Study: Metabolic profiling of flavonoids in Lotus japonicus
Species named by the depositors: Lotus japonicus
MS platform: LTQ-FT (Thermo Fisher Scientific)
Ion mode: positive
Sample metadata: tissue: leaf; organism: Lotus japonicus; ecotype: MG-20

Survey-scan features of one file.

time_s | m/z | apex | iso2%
763 | 527.056 | 1.2e4 | -
763 | 613.321 | 8.9e3 | -
763 | 376.056 | 4.4e3 | -
763 | 1101.755 | 4.4e3 | -
763 | 280.919 | 4.0e3 | -
763 | 224.185 | 3.2e3 | -
767 | 235.180 | 1.7e4 | -
767 | 1119.683 | 8.7e3 | -
767 | 207.159 | 6.3e3 | -
767 | 379.884 | 5.1e3 | -
767 | 367.229 | 5.0e3 | -
767 | 1126.640 | 4.4e3 | -
767 | 203.095 | 4.0e3 | -
771 | 377.036 | 3.8e3 | -
774 | 1148.761 | 9.0e3 | -
774 | 405.462 | 8.3e3 | -
774 | 224.186 | 7.5e3 | -
774 | 1101.626 | 4.5e3 | -
774 | 1139.719 | 3.0e3 | -
779 | 235.180 | 2.1e4 | -
779 | 380.028 | 4.7e3 | -
782 | 335.029 | 1.2e4 | -
782 | 540.947 | 9.7e3 | -
782 | 551.344 | 6.0e3 | -
786 | 1147.713 | 4.4e3 | -
790 | 294.264 | 1.0e4 | -
790 | 236.184 | 4.6e3 | -
790 | 203.094 | 4.3e3 | -
790 | 405.712 | 4.0e3 | -
794 | 378.031 | 1.5e4 | -
794 | 559.362 | 9.8e3 | -
794 | 821.406 | 7.7e3 | -
794 | 367.234 | 5.1e3 | -
794 | 280.919 | 4.5e3 | -
798 | 563.343 | 4.2e3 | -
798 | 380.296 | 3.6e3 | -
802 | 1232.792 | 1.8e4 | -
802 | 405.211 | 8.4e3 | -
802 | 1146.710 | 6.1e3 | -
802 | 573.378 | 3.9e3 | -
802 | 281.171 | 3.2e3 | -
806 | 379.039 | 1.4e4 | -
806 | 338.254 | 9.7e3 | -
806 | 334.107 | 5.3e3 | -
806 | 374.899 | 4.7e3 | -
810 | 367.235 | 5.5e3 | -
810 | 559.855 | 4.7e3 | -
810 | 570.313 | 4.6e3 | -
818 | 540.613 | 1.2e4 | -
822 | 818.412 | 6.0e3 | -
822 | 270.140 | 4.3e3 | -
822 | 551.336 | 3.7e3 | -
825 | 224.186 | 7.2e3 | -
825 | 287.162 | 6.5e3 | -
825 | 1101.629 | 5.5e3 | -
825 | 1146.709 | 3.3e3 | -
829 | 294.264 | 1.3e4 | -
829 | 269.107 | 1.0e4 | -
829 | 207.159 | 7.4e3 | -
829 | 1120.687 | 3.2e3 | -
836 | 367.564 | 3.2e3 | -
843 | 280.919 | 4.9e3 | -
847 | 294.264 | 1.6e4 | -
847 | 379.039 | 1.5e4 | -
847 | 287.162 | 9.5e3 | -
847 | 381.036 | 4.8e3 | -
850 | 321.096 | 1.8e4 | -
854 | 271.188 | 2.0e4 | -
854 | 280.919 | 4.2e3 | -
858 | 322.097 | 1.4e4 | -
858 | 405.210 | 8.3e3 | -
861 | 320.596 | 1.5e4 | -
861 | 207.159 | 5.9e3 | -
861 | 812.422 | 5.0e3 | -
865 | 679.139 | 2.0e4 | -
865 | 663.173 | 1.9e4 | -
865 | 235.180 | 1.5e4 | -
865 | 569.819 | 8.4e3 | -
865 | 380.027 | 4.1e3 | -
865 | 551.844 | 4.0e3 | -
868 | 378.030 | 1.2e4 | -
868 | 379.882 | 4.0e3 | -
876 | 559.864 | 6.6e3 | -
880 | 818.413 | 8.8e3 | -
880 | 391.284 | 8.0e3 | -
880 | 224.186 | 7.2e3 | -
880 | 1126.639 | 6.5e3 | -
880 | 570.315 | 5.9e3 | -
880 | 379.889 | 4.3e3 | -
880 | 1124.744 | 3.9e3 | -
884 | 287.162 | 8.9e3 | -
884 | 305.144 | 6.2e3 | -
887 | 271.188 | 2.3e4 | -
887 | 321.095 | 1.7e4 | -
887 | 284.099 | 1.4e4 | -
894 | 322.097 | 1.7e4 | -
894 | 320.593 | 7.8e3 | -
898 | 320.596 | 1.9e4 | -
898 | 663.173 | 1.6e4 | -
898 | 569.833 | 7.2e3 | -
898 | 405.204 | 6.7e3 | -
902 | 559.856 | 4.0e3 | -
905 | 207.159 | 4.9e3 | -
905 | 203.093 | 4.0e3 | -
905 | 281.170 | 3.9e3 | -
909 | 540.947 | 8.7e3 | -
909 | 299.073 | 8.4e3 | -
909 | 367.229 | 5.1e3 | -
913 | 295.150 | 7.8e3 | -
917 | 277.091 | 8.9e3 | -
917 | 374.891 | 7.0e3 | -
921 | 821.908 | 9.4e3 | -
921 | 272.191 | 4.0e3 | -
925 | 304.641 | 1.4e4 | -
925 | 374.897 | 6.3e3 | -
925 | 252.217 | 4.1e3 | -
925 | 203.095 | 3.3e3 | -
930 | 294.264 | 1.6e4 | -
933 | 207.159 | 7.5e3 | -
933 | 287.162 | 6.3e3 | -
933 | 1102.627 | 3.5e3 | -
937 | 1118.682 | 1.2e4 | -
937 | 348.129 | 6.2e3 | -
937 | 305.143 | 5.7e3 | -
937 | 380.027 | 5.2e3 | -
937 | 551.335 | 4.2e3 | -
937 | 609.257 | 3.1e3 | -
941 | 551.855 | 1.1e4 | -
941 | 250.209 | 9.3e3 | -
941 | 563.342 | 4.8e3 | -
945 | 235.180 | 2.0e4 | -
949 | 405.710 | 4.5e3 | -
949 | 1110.664 | 4.5e3 | -
953 | 224.186 | 8.6e3 | -
953 | 1126.645 | 5.5e3 | -
958 | 265.138 | 1.4e4 | -
958 | 270.094 | 1.2e4 | -
958 | 540.612 | 1.1e4 | -
958 | 551.844 | 4.5e3 | -
958 | 1125.608 | 4.2e3 | -
962 | 559.353 | 5.4e3 | -
964 | 812.419 | 8.6e3 | -
964 | 1147.711 | 4.9e3 | -
969 | 1253.533 | 8.1e3 | -
969 | 559.870 | 4.6e3 | -
969 | 223.474 | 4.3e3 | -
973 | 374.561 | 1.2e4 | -
973 | 1124.608 | 1.0e4 | -
973 | 286.069 | 9.0e3 | -
973 | 1121.733 | 8.8e3 | -
973 | 374.895 | 7.7e3 | -
973 | 305.143 | 7.1e3 | -
973 | 609.259 | 5.1e3 | -
973 | 203.095 | 4.9e3 | -
976 | 271.188 | 2.3e4 | -
976 | 235.180 | 2.1e4 | -
976 | 390.639 | 2.0e4 | -
976 | 1123.741 | 7.2e3 | -
976 | 818.915 | 6.7e3 | -
976 | 280.920 | 6.1e3 | -
976 | 1141.614 | 5.8e3 | -
976 | 570.315 | 5.2e3 | -
976 | 563.347 | 4.6e3 | -
980 | 1146.711 | 6.6e3 | -
980 | 229.141 | 4.0e3 | -
985 | 553.262 | 8.2e3 | -
985 | 559.369 | 5.8e3 | -
985 | 551.336 | 4.9e3 | -
988 | 559.362 | 1.4e4 | -
988 | 267.236 | 7.1e3 | -
992 | 377.042 | 1.7e4 | -
992 | 551.343 | 7.3e3 | -
996 | 434.123 | 8.5e3 | -
996 | 224.186 | 8.5e3 | -
996 | 270.139 | 5.8e3 | -
1000 | 294.264 | 1.5e4 | -
1000 | 1174.788 | 5.4e3 | -
1000 | 561.859 | 4.2e3 | -
1000 | 252.217 | 3.6e3 | -
1002 | 559.856 | 4.1e3 | -
1011 | 812.420 | 8.0e3 | -
1014 | 294.264 | 1.3e4 | -
1018 | 821.908 | 7.5e3 | -
1022 | 235.180 | 2.2e4 | -
1022 | 1101.628 | 6.3e3 | -
1022 | 569.818 | 5.5e3 | -
1027 | 551.855 | 1.1e4 | -
1029 | 224.185 | 7.1e3 | -
1029 | 1120.689 | 6.9e3 | -
1029 | 609.258 | 4.3e3 | -
1033 | 570.828 | 1.3e4 | -
1033 | 374.567 | 7.6e3 | -
1033 | 287.162 | 5.7e3 | -
1037 | 294.264 | 1.7e4 | -
1037 | 250.209 | 7.8e3 | -
1037 | 818.914 | 6.3e3 | -
1037 | 405.709 | 5.7e3 | -
1037 | 281.170 | 5.1e3 | -
1037 | 367.570 | 4.2e3 | -
1042 | 1102.627 | 3.8e3 | -
1045 | 559.864 | 8.4e3 | -
1045 | 207.159 | 7.4e3 | -
1050 | 272.191 | 6.1e3 | -
1052 | 270.140 | 3.7e3 | -
1056 | 287.162 | 7.2e3 | -
1061 | 1120.688 | 6.3e3 | -
1061 | 1125.609 | 3.9e3 | -
1064 | 540.613 | 1.6e4 | -
1064 | 821.407 | 8.6e3 | -
1064 | 284.110 | 7.4e3 | -
1064 | 573.377 | 7.0e3 | -
1064 | 814.988 | 4.7e3 | -
1064 | 375.226 | 3.1e3 | -
1068 | 311.074 | 1.3e4 | -
1068 | 289.092 | 1.0e4 | -
1068 | 280.920 | 6.0e3 | -
1072 | 379.039 | 1.7e4 | -
1072 | 1123.740 | 9.3e3 | -
1072 | 811.395 | 7.4e3 | -
1072 | 223.473 | 5.4e3 | -
1072 | 367.238 | 4.6e3 | -
1072 | 1147.711 | 3.7e3 | -
1076 | 277.139 | 1.6e4 | -
1081 | 552.143 | 1.2e4 | -
1081 | 1141.614 | 5.2e3 | -
1081 | 381.036 | 4.7e3 | -
1087 | 570.325 | 2.3e4 | -
1087 | 250.209 | 8.5e3 | -
1087 | 372.238 | 8.2e3 | -
1087 | 280.919 | 7.2e3 | -
1087 | 1126.644 | 5.9e3 | -
1091 | 551.845 | 4.8e3 | -
1095 | 235.180 | 2.2e4 | -
1095 | 559.864 | 9.1e3 | -
1100 | 294.264 | 2.2e4 | -
1100 | 1118.681 | 1.6e4 | -
1100 | 224.186 | 9.2e3 | -
1100 | 367.230 | 5.5e3 | -
1102 | 569.834 | 5.6e3 | -
1107 | 391.285 | 9.5e3 | -
1107 | 279.155 | 8.0e3 | -
1114 | 821.908 | 8.2e3 | -
1114 | 284.110 | 5.7e3 | -
1114 | 560.368 | 4.1e3 | -
1114 | 375.226 | 4.0e3 | -
1118 | 283.098 | 1.0e4 | -
1118 | 344.066 | 9.0e3 | -
1118 | 563.345 | 5.6e3 | -
1118 | 203.093 | 4.3e3 | -
1121 | 250.210 | 9.9e3 | -
1121 | 354.051 | 8.5e3 | -
1121 | 1139.576 | 2.8e3 | -
1125 | 667.745 | 2.0e4 | -
1125 | 269.097 | 8.1e3 | -
1125 | 1101.626 | 5.1e3 | -
1125 | 1123.777 | 4.6e3 | -
1128 | 538.183 | 2.0e4 | -
1128 | 294.264 | 1.9e4 | -
1128 | 278.143 | 1.6e4 | -
1128 | 530.203 | 1.6e4 | -
1128 | 536.245 | 1.3e4 | -
1128 | 269.095 | 6.4e3 | -
1128 | 203.094 | 4.5e3 | -
1132 | 304.641 | 2.4e4 | -
1132 | 603.172 | 1.9e4 | -
1132 | 367.564 | 4.3e3 | -
1136 | 281.171 | 4.6e3 | -
1139 | 235.181 | 2.0e4 | -
1139 | 559.866 | 7.6e3 | -
1143 | 342.175 | 1.6e4 | -
1143 | 347.131 | 1.5e4 | -
1143 | 551.855 | 1.0e4 | -
1143 | 818.413 | 1.0e4 | -
1143 | 1103.662 | 9.1e3 | -
1143 | 570.315 | 5.1e3 | -
1147 | 280.920 | 9.2e3 | -
1147 | 207.159 | 5.0e3 | -
1151 | 279.086 | 1.7e4 | -
1151 | 613.321 | 1.3e4 | -
1154 | 374.565 | 1.5e4 | -
1154 | 1126.644 | 1.1e4 | -
1154 | 1123.741 | 8.9e3 | -
1158 | 408.632 | 2.0e4 | -
1158 | 405.455 | 8.7e3 | -
1158 | 562.360 | 4.7e3 | -
1161 | 1109.663 | 1.7e4 | -
1164 | 891.372 | 1.1e4 | -
1166 | 270.600 | 2.1e4 | -
1166 | 374.557 | 1.6e4 | -
1166 | 270.599 | 1.5e4 | -
1166 | 667.746 | 1.4e4 | -
1166 | 530.194 | 1.1e4 | -
1166 | 259.609 | 1.1e4 | -
1166 | 401.152 | 1.1e4 | -
1166 | 269.597 | 9.7e3 | -
1169 | 269.346 | 2.3e4 | -
1169 | 531.197 | 2.3e4 | -
1169 | 374.898 | 1.1e4 | -
1169 | 259.610 | 9.3e3 | -
1169 | 280.921 | 8.7e3 | -
1169 | 1124.742 | 8.4e3 | -
1169 | 416.619 | 8.2e3 | -
1171 | 612.819 | 1.8e4 | -
1171 | 270.601 | 1.6e4 | -
1171 | 250.209 | 1.1e4 | -
1171 | 204.320 | 9.1e3 | -
1171 | 204.319 | 7.5e3 | -
1175 | 557.175 | 1.6e4 | -
1175 | 204.320 | 1.1e4 | -
1177 | 405.208 | 1.6e4 | -
1177 | 409.135 | 1.2e4 | -
1177 | 282.087 | 6.1e3 | -
1179 | 572.130 | 1.5e4 | -
1182 | 603.172 | 2.4e4 | -
1182 | 890.369 | 2.3e4 | -
1182 | 671.159 | 1.4e4 | -
1184 | 559.354 | 6.4e3 | -
1187 | 304.641 | 1.9e4 | -
1187 | 378.030 | 1.6e4 | -
1187 | 551.340 | 6.2e3 | -
1190 | 224.186 | 1.1e4 | -
1190 | 1123.741 | 9.5e3 | -
1190 | 207.159 | 7.8e3 | -
1194 | 344.066 | 5.2e3 | -
1198 | 569.819 | 6.8e3 | -
1198 | 367.239 | 4.0e3 | -
1202 | 294.264 | 1.9e4 | -
1206 | 377.042 | 1.7e4 | -
1206 | 379.039 | 1.7e4 | -
1206 | 305.143 | 6.9e3 | -
1206 | 563.345 | 5.9e3 | -
1206 | 561.858 | 5.1e3 | -
1206 | 367.234 | 5.1e3 | -
1210 | 376.032 | 1.2e4 | -
1210 | 405.461 | 8.7e3 | -
1213 | 540.613 | 1.2e4 | -
1213 | 553.262 | 6.9e3 | -
1213 | 375.226 | 3.8e3 | -
1217 | 570.828 | 1.5e4 | -
1217 | 1121.732 | 8.0e3 | -
1217 | 224.186 | 6.2e3 | -
1217 | 559.370 | 5.6e3 | -
1217 | 267.235 | 4.0e3 | -
1226 | 287.162 | 7.8e3 | -
1226 | 573.375 | 4.2e3 | -
1226 | 405.709 | 4.2e3 | -
1229 | 375.233 | 3.7e3 | -
1237 | 295.267 | 5.5e3 | -
1241 | 203.095 | 3.8e3 | -
1245 | 551.855 | 1.6e4 | -
1245 | 746.236 | 9.7e3 | -
1245 | 816.986 | 7.4e3 | -
1249 | 378.030 | 1.5e4 | -
1249 | 569.818 | 6.5e3 | -
1253 | 559.864 | 9.7e3 | -
1253 | 380.027 | 6.1e3 | -
1253 | 280.922 | 6.1e3 | -
1253 | 229.141 | 5.3e3 | -
1253 | 379.887 | 3.7e3 | -
1256 | 224.186 | 8.6e3 | -
1256 | 1125.608 | 4.4e3 | -
1256 | 270.142 | 3.8e3 | -
1260 | 376.033 | 1.6e4 | -
1260 | 280.920 | 7.8e3 | -
1260 | 375.233 | 4.8e3 | -
1264 | 266.230 | 9.7e3 | -
1268 | 281.173 | 4.5e3 | -
1272 | 894.209 | 2.3e4 | -
1272 | 596.643 | 2.2e4 | -
1272 | 596.129 | 1.3e4 | -
1272 | 595.962 | 1.3e4 | -
1272 | 357.585 | 1.3e4 | -
1272 | 391.284 | 9.8e3 | -
1272 | 287.162 | 8.5e3 | -
1276 | 378.030 | 1.7e4 | -
1276 | 224.186 | 1.1e4 | -
1276 | 818.412 | 9.5e3 | -
1276 | 250.209 | 9.4e3 | -
1276 | 203.093 | 3.6e3 | -
1280 | 821.407 | 1.2e4 | -
1280 | 811.896 | 3.6e3 | -
1284 | 570.315 | 6.3e3 | -
1284 | 551.845 | 5.0e3 | -
1288 | 304.641 | 1.9e4 | -
1288 | 1118.681 | 1.7e4 | -
1288 | 277.140 | 1.1e4 | -
1292 | 1146.709 | 5.3e3 | -
1295 | 1123.789 | 3.6e3 | -
1299 | 294.261 | 6.2e3 | -
1299 | 1125.610 | 4.4e3 | -
1303 | 405.711 | 5.0e3 | -
1307 | 305.143 | 9.9e3 | -
1307 | 287.162 | 9.8e3 | -
1307 | 367.563 | 4.0e3 | -
1310 | 294.264 | 2.3e4 | -
1310 | 553.262 | 7.2e3 | -
1315 | 270.140 | 3.9e3 | -
1318 | 381.036 | 7.7e3 | -
1322 | 540.613 | 1.3e4 | -
1322 | 559.354 | 7.1e3 | -
